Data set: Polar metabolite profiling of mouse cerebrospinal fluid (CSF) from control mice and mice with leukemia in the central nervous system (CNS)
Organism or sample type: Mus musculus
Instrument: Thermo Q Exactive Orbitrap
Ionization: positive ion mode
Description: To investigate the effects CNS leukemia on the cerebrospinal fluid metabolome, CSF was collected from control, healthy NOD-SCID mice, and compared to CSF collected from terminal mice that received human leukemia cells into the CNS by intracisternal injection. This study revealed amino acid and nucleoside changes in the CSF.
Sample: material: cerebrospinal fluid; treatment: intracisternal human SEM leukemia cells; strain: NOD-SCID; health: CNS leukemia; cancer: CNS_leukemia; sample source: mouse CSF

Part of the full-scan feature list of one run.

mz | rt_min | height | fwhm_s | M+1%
319.226 | 1.88 | 2.1e6 | 11 | -
382.294 | 1.88 | 1.9e6 | 9 | 23
446.216 | 1.88 | 1.5e6 | 13 | 31
120.065 | 1.88 | 1.3e6 | 21 | -
431.206 | 1.88 | 1.2e6 | 9 | -
429.190 | 1.88 | 1.2e6 | 13 | -
290.170 | 1.88 | 9.2e5 | 11 | -
397.200 | 1.88 | 6.0e5 | 13 | -
329.004 | 1.88 | 5.9e5 | 11 | -
218.138 | 1.88 | 5.4e5 | 6 | -
374.203 | 1.88 | 5.4e5 | 8 | -
314.232 | 1.88 | 5.3e5 | 6 | -
351.179 | 1.88 | 5.2e5 | 6 | -
567.003 | 1.88 | 5.1e5 | 8 | -
295.189 | 1.88 | 5.1e5 | 6 | -
398.240 | 1.88 | 4.5e5 | 11 | -
288.154 | 1.88 | 4.5e5 | 8 | -
237.112 | 1.88 | 4.5e5 | 6 | -
123.080 | 1.88 | 4.4e5 | 8 | -
321.242 | 1.88 | 4.4e5 | 8 | -
322.294 | 1.88 | 4.4e5 | 13 | -
453.167 | 1.88 | 4.4e5 | 11 | -
209.117 | 1.88 | 4.2e5 | 8 | -
140.107 | 1.88 | 4.1e5 | 9 | -
171.138 | 1.88 | 4.1e5 | 9 | -
412.326 | 1.88 | 4.0e5 | 13 | -
358.221 | 1.88 | 4.0e5 | 8 | -
335.220 | 1.88 | 3.9e5 | 8 | -
277.237 | 1.88 | 3.9e5 | 6 | -
267.195 | 1.88 | 3.8e5 | 9 | -
354.284 | 1.88 | 3.6e5 | 13 | -
366.299 | 1.88 | 3.5e5 | 13 | -
219.195 | 1.88 | 3.2e5 | 8 | -
294.227 | 1.88 | 2.8e5 | 9 | -
342.176 | 1.88 | 2.8e5 | 9 | -
350.232 | 1.88 | 2.7e5 | 6 | -
239.127 | 1.90 | 2.4e6 | 13 | -
448.232 | 1.90 | 1.9e6 | 11 | 42
228.232 | 1.90 | 1.6e6 | 13 | -
337.104 | 1.90 | 9.5e5 | 11 | -
